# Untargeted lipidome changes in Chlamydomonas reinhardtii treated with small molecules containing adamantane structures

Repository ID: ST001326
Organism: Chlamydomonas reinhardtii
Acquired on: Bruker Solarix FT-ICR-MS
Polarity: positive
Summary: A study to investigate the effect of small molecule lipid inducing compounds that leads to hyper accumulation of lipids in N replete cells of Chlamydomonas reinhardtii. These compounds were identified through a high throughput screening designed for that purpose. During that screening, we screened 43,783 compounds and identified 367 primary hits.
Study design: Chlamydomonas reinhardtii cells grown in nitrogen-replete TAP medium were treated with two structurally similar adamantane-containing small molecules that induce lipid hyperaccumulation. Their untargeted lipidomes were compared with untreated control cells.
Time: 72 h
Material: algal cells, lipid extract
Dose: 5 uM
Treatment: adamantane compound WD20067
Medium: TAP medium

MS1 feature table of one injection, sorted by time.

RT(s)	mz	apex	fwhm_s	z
2726	1928.097	4.4e6	48	-
2728	1936.432	5.8e6	34	-
2733	1944.829	3.0e6	50	-
2738	1940.624	4.8e6	34	-
2740	1923.961	3.1e6	50	-
2746	646.995	2.4e6	9	-
2751	647.421	2.1e6	3	-
2755	647.495	2.0e6	3	-
2755	1932.181	5.0e6	5	-
2756	1936.378	5.7e6	29	-
2759	1928.051	4.3e6	29	-
2763	1944.777	3.0e6	8	-
2767	647.171	2.8e6	7	-
2767	647.638	2.2e6	7	-
2769	1923.914	3.0e6	20	-
2770	1944.794	2.8e6	5	-
2771	1936.342	5.8e6	7	-
2773	647.120	2.5e6	7	-
2773	646.652	2.0e6	5	-
2776	1923.912	3.1e6	7	-
2777	1944.778	2.9e6	8	-
2779	1936.341	5.8e6	7	-
2779	1944.737	2.9e6	7	-
2779	647.055	2.3e6	3	-
2779	646.589	1.8e6	5	-
2779	1932.208	5.1e6	23	-
2780	647.081	1.8e6	6	-
2781	1923.873	3.0e6	7	-
2781	1932.167	5.1e6	7	-
2789	647.165	2.6e6	3	-
2795	647.080	2.7e6	3	-
2796	1936.370	5.6e6	10	-
2796	1928.040	4.2e6	10	-
2799	647.051	1.9e6	5	-
2800	1932.161	4.8e6	3	-
2801	1928.003	4.2e6	5	-
2801	1940.528	4.6e6	5	-
2801	647.136	2.2e6	5	-
2802	646.608	2.0e6	5	-
2804	647.100	2.4e6	5	-
2804	647.567	1.9e6	5	-
2809	1944.757	3.0e6	42	-
2811	1936.344	5.8e6	78	-
2816	647.719	2.0e6	7	-
2816	646.781	1.9e6	7	-
2817	647.251	2.5e6	8	-
2823	1932.170	5.3e6	78	-
2830	1928.029	4.3e6	19	-
2831	1928.014	4.3e6	37	-
2833	646.445	2.7e6	7	-
2833	645.979	2.0e6	7	-
2837	646.492	2.5e6	5	-
2837	646.022	1.8e6	7	2
2839	646.404	2.1e6	7	-
2841	646.000	1.9e6	9	-
2845	646.420	2.7e6	4	-
2847	646.494	2.3e6	5	-
2849	646.463	2.7e6	3	-
2849	646.928	2.3e6	4	-
2849	645.996	2.2e6	3	-
2855	646.137	2.4e6	4	-
2864	1923.876	3.1e6	78	-
2868	646.525	2.4e6	4	-
2868	646.992	2.0e6	6	-
2869	646.552	2.6e6	4	-
2871	646.543	3.0e6	4	2
2872	1944.727	2.9e6	23	-
2872	646.577	2.2e6	9	-
2879	646.567	2.7e6	4	-
2879	646.101	2.1e6	8	-
2884	646.663	2.3e6	8	-
2888	646.755	1.9e6	3	-
2892	646.644	2.2e6	3	-
2893	1936.359	5.7e6	15	-
2893	1940.550	4.7e6	15	-
2894	1923.887	3.0e6	15	-
2894	1932.182	5.1e6	15	-
2894	1944.762	2.9e6	15	-
2896	1928.035	4.2e6	3	-
2896	646.963	1.8e6	5	-
2901	646.428	2.3e6	5	2
2902	646.469	2.6e6	7	-
2902	646.003	2.0e6	7	-
2903	1932.171	5.1e6	8	-
2906	1923.874	3.0e6	39	-
2908	1927.984	4.4e6	7	-
2908	1923.845	3.1e6	7	-
2912	1944.720	2.9e6	7	-
2912	646.454	2.7e6	8	-
2912	645.987	2.0e6	5	-
2917	646.486	2.7e6	5	-
2917	646.019	2.1e6	5	-
2920	646.003	2.0e6	6	-
2920	646.468	2.7e6	4	-
2920	646.931	2.0e6	7	-
2921	1944.751	3.0e6	39	-
2924	646.506	2.9e6	4	2
2924	646.976	2.2e6	5	-
2926	646.324	2.7e6	3	-
2934	1940.566	4.5e6	5	-
2938	1932.208	5.1e6	3	-
2938	646.310	2.6e6	4	-
2940	1936.394	5.7e6	15	-
2942	646.364	2.2e6	3	-
2946	646.340	2.1e6	5	-
2947	1944.802	2.9e6	14	-
2950	1928.064	4.4e6	14	-
2951	1932.218	5.0e6	6	-
2952	646.245	2.8e6	7	2
2953	646.261	2.8e6	4	-
2953	645.792	2.3e6	6	-
2954	646.283	2.6e6	3	-
2954	645.817	2.1e6	3	-
2957	1944.762	2.9e6	9	-
2959	645.759	2.0e6	7	-
2961	1940.553	4.7e6	9	-
2964	1932.188	5.2e6	18	-
2967	1936.374	5.6e6	9	-
2969	646.280	2.4e6	8	-
2969	645.814	1.9e6	5	-
2970	1940.567	4.8e6	9	-
2970	1944.778	2.9e6	9	-
2970	646.360	2.3e6	4	-
2971	646.337	2.2e6	3	-
2977	1932.237	5.1e6	15	-
2978	1923.929	2.9e6	9	-
2978	646.412	2.6e6	10	-
2981	646.364	1.9e6	5	-
2982	646.445	2.1e6	3	-
2986	1940.605	4.7e6	15	-
2988	1923.979	2.9e6	13	-
2990	1932.276	5.0e6	13	-
2990	646.567	2.7e6	12	-
2990	646.103	2.0e6	7	-
2992	1944.849	2.9e6	15	-
2992	1940.643	4.6e6	13	-
2992	646.976	2.0e6	6	-
2995	1932.238	5.1e6	17	-
2996	1928.113	4.2e6	15	-
2998	646.535	2.6e6	12	-
2998	1936.410	5.6e6	13	-
2998	1923.940	3.0e6	13	-
2998	1944.813	2.9e6	13	-
2999	646.545	2.6e6	6	-
2999	646.079	2.0e6	6	-
3005	646.509	2.7e6	5	-
3005	646.978	2.3e6	4	-
3005	646.042	2.2e6	4	-
3006	646.611	1.8e6	7	-
3006	1936.385	5.7e6	13	-
3012	1923.914	2.9e6	13	-
3018	1936.413	5.7e6	11	-
3018	646.625	1.9e6	5	-
3022	646.649	2.9e6	4	-
3022	646.184	2.1e6	6	-
3023	646.615	2.5e6	4	2
3025	1940.603	4.5e6	13	-
3028	1923.939	3.0e6	13	-
3033	1928.037	4.3e6	7	-
3033	1944.771	2.8e6	7	-
3033	646.704	2.2e6	5	-
3036	1932.230	5.1e6	3	-
3036	1928.073	4.0e6	3	-
3036	1944.808	2.7e6	3	-
3037	1936.405	5.4e6	3	-
3037	1940.598	4.5e6	3	-
3039	1928.051	4.3e6	4	-
3039	1923.912	2.9e6	4	-
3041	1944.785	2.8e6	4	-
3043	646.674	3.0e6	6	-
3053	1923.940	2.9e6	11	-
3057	1928.085	4.4e6	19	-
3058	1932.233	5.3e6	23	-
3062	1944.873	2.9e6	11	-
3062	646.493	2.3e6	9	-
3067	647.006	2.8e6	4	-
3067	646.539	2.1e6	4	-
3069	646.508	2.0e6	7	-
3074	646.926	2.5e6	7	-
3074	646.459	1.8e6	8	-
3075	1940.672	4.5e6	7	-
3075	1944.883	3.0e6	7	-
3077	1936.466	5.7e6	39	-
3080	1944.870	3.0e6	19	-
3081	1923.989	3.0e6	13	-
3084	1932.289	5.2e6	42	-
3085	647.688	1.9e6	7	2
3086	647.305	2.0e6	5	-
3089	810.503	1.8e6	23	-
3093	766.482	2.2e6	15	-
3093	646.761	1.8e6	8	-
3096	1924.004	2.9e6	7	-
3096	646.724	1.9e6	4	-
3101	1928.113	4.4e6	21	-
3101	646.747	2.7e6	4	-
3103	646.778	2.6e6	3	-
3103	647.245	2.0e6	3	-
3104	1923.976	3.1e6	21	-
3105	784.438	2.4e6	4	-
3105	647.198	2.1e6	3	-
3111	1932.270	5.2e6	21	-
3114	647.247	2.1e6	6	-
3114	646.313	2.0e6	12	-
3118	646.716	2.7e6	6	-
3119	1928.070	4.4e6	11	-
3128	647.191	2.2e6	5	-
3134	1928.074	4.2e6	3	-
3134	646.788	2.4e6	4	-
3135	1936.408	5.6e6	13	-
3138	1932.234	5.1e6	10	-
3140	1940.602	4.5e6	9	-
3140	1944.809	2.9e6	13	-
3142	646.593	1.9e6	5	-
3144	647.014	2.0e6	4	-
3147	1936.375	5.6e6	6	-
3147	1932.197	5.2e6	6	-
3147	1944.763	2.8e6	5	-
3152	1944.786	2.9e6	18	-
3153	1923.874	2.9e6	7	-
3153	646.769	2.1e6	5	-
3159	646.338	2.7e6	8	-
3166	646.817	2.3e6	8	-
3169	646.354	2.6e6	6	-
3171	1944.763	3.1e6	13	-
3171	646.311	2.3e6	6	-
3184	1923.900	3.0e6	38	-
3184	646.729	2.1e6	3	-
3187	645.847	2.1e6	11	-
3192	646.295	2.1e6	5	-
3194	1944.764	2.9e6	38	-
3200	645.758	1.9e6	3	-
3202	645.782	1.9e6	8	-
3202	765.002	1.8e6	4	-
3212	646.225	2.4e6	5	-
3212	645.761	1.9e6	5	-
3218	1932.201	5.1e6	7	-
3218	645.997	2.7e6	2	-
3218	645.534	2.1e6	3	-
3218	646.466	1.9e6	4	-
3219	1940.566	4.5e6	7	-
3219	1928.046	4.2e6	7	-
3223	646.007	2.6e6	7	-
3224	1928.073	4.3e6	15	-
3226	1944.800	2.8e6	17	-
3228	1944.777	2.8e6	15	-
3229	1940.604	4.5e6	5	-
3232	1940.570	4.8e6	15	-
3233	1932.215	5.2e6	22	-
3234	646.073	2.2e6	7	2
3236	1936.393	5.5e6	27	-
3242	1928.052	4.3e6	20	-
3243	1944.808	2.8e6	10	-
3246	1936.397	5.7e6	27	-
3247	645.992	2.2e6	5	-
3250	646.406	2.3e6	5	-
3256	1928.067	4.3e6	27	-
3258	1923.929	2.9e6	27	-
3260	1932.225	5.1e6	30	-
3262	645.565	2.2e6	4	-
3264	1940.590	4.5e6	30	-
3268	646.120	1.8e6	5	-
3275	1940.610	4.6e6	9	-
3276	1923.949	2.9e6	9	-
3276	646.107	2.9e6	7	-
3276	646.572	2.1e6	5	-
3278	1932.244	5.1e6	9	-
3278	1928.083	4.2e6	10	-
3279	646.131	2.4e6	5	-
3287	646.494	2.1e6	10	-
3288	1936.381	5.6e6	21	-
3293	645.961	2.5e6	5	-
3294	646.511	2.3e6	7	-
3294	645.581	2.3e6	5	-
3295	646.042	2.9e6	7	-
3295	1923.880	2.8e6	7	-
3296	1923.915	3.0e6	21	-
3296	1944.783	2.8e6	21	-
3299	1940.572	4.8e6	21	-
3302	1928.075	4.3e6	5	-
3308	1936.397	5.6e6	9	-
3309	1940.579	4.6e6	23	-
3309	646.026	1.9e6	5	-
3311	1936.367	5.6e6	9	-
3311	1923.921	2.9e6	23	-
3314	1928.056	4.3e6	23	-
3314	646.535	2.2e6	5	-
3317	1932.215	5.2e6	23	-
3321	1944.786	2.9e6	22	-
3322	1936.395	5.6e6	13	-
3322	646.122	2.7e6	5	-
3326	646.099	2.4e6	6	-
3326	646.562	2.0e6	5	-
3329	1944.777	2.6e6	3	-
3339	1944.805	2.7e6	13	-
3340	646.001	2.3e6	10	-
3340	646.027	1.9e6	5	-
3341	1940.593	4.5e6	29	-
3342	1932.227	5.2e6	29	-
3346	1944.802	2.9e6	17	-
3346	646.088	2.7e6	6	-
3347	1928.070	4.3e6	29	-
3348	1936.401	5.6e6	29	-
3349	1923.932	2.9e6	29	-
3353	646.042	1.8e6	5	-
3354	646.106	2.3e6	7	-
3354	646.566	1.9e6	3	-
3354	645.636	1.8e6	6	-
3359	1944.762	2.8e6	9	-
3359	1923.894	3.0e6	17	-
3359	646.093	2.2e6	11	-
3365	645.977	2.4e6	5	-
3367	1928.080	4.4e6	21	-
3369	646.055	2.6e6	11	-
3370	646.039	2.2e6	4	-
3374	1944.814	2.8e6	21	-
3376	1932.237	5.0e6	21	-
3379	1940.604	4.6e6	21	-
3382	1923.942	3.0e6	21	-
3388	646.242	1.9e6	4	-
3389	646.838	2.3e6	5	-
3390	646.292	2.2e6	5	-
3391	1940.588	4.8e6	8	-
3391	1944.790	2.9e6	8	-
3391	646.325	1.8e6	7	-
3399	646.238	2.2e6	4	-
3401	1923.959	3.0e6	12	-
3401	1944.835	2.9e6	12	-
3401	646.271	2.3e6	8	-
3402	1936.429	5.6e6	12	-
3402	1940.622	4.6e6	12	-
3402	646.332	2.6e6	3	-
3404	646.302	2.5e6	5	-
3404	646.766	2.0e6	5	-
3407	1932.254	5.1e6	12	-
3410	646.316	2.3e6	11	-
3411	1923.995	2.9e6	3	-
3411	646.782	1.9e6	7	-
3411	1932.291	4.9e6	3	-
3411	1940.660	4.5e6	3	-
3411	1928.135	4.2e6	3	-
3414	646.460	1.9e6	3	-
3417	646.343	2.5e6	3	2
3418	1928.099	4.2e6	9	-
3419	646.769	2.2e6	4	-
3419	645.842	2.1e6	4	-
3420	1923.958	2.9e6	14	-
3423	1932.254	5.2e6	14	-
3425	1936.429	5.6e6	14	-
3427	1923.985	2.8e6	6	-
3427	1936.458	5.5e6	6	-
3428	1940.647	4.6e6	6	-
3429	1932.283	5.0e6	6	-
3429	1928.121	4.4e6	6	-
3431	645.853	1.9e6	9	-
3432	646.353	2.9e6	5	-
3432	645.887	2.5e6	5	-
3437	646.874	2.1e6	5	-
3438	646.440	2.7e6	5	-
3439	646.408	2.5e6	6	-
3444	646.409	2.9e6	3	-
3445	1944.848	2.8e6	15	-
3448	646.462	2.4e6	3	2
3451	1936.475	5.6e6	13	-
3451	646.406	2.0e6	4	-
3452	647.369	1.8e6	6	-
3455	1940.669	4.7e6	13	-
3455	1944.881	3.0e6	13	-
3458	1936.424	5.8e6	13	-
3458	646.947	2.5e6	3	-
3466	646.886	1.9e6	7	-
3467	647.337	2.2e6	7	-
3468	1940.623	4.7e6	13	-
3468	646.358	1.8e6	9	-
3469	1940.651	4.5e6	5	-
3473	1936.454	5.7e6	5	-
3475	1936.474	5.7e6	5	-
3475	646.830	2.8e6	3	-
3476	1928.141	4.5e6	3	-
3476	1924.002	3.0e6	5	-
3478	1932.311	5.1e6	9	-
3478	646.892	2.3e6	9	-
3478	647.357	1.8e6	3	-
3480	1944.879	2.9e6	14	-
3486	1940.674	4.6e6	11	-
3487	1928.134	4.3e6	36	-
3487	646.859	2.8e6	3	-
3488	1924.009	3.0e6	11	-
3488	646.787	2.5e6	3	-
3494	646.877	1.9e6	3	-
3496	646.854	2.7e6	7	-
3496	647.321	2.2e6	9	-
3496	646.387	2.0e6	7	-
3497	1940.648	4.7e6	25	-
3498	1932.280	5.5e6	26	-
3500	1936.456	5.6e6	28	-
3503	1944.852	2.8e6	16	-
3504	646.839	2.7e6	5	-
3504	647.304	2.2e6	4	-
3505	1923.984	3.0e6	25	-
3507	1944.885	2.9e6	5	-
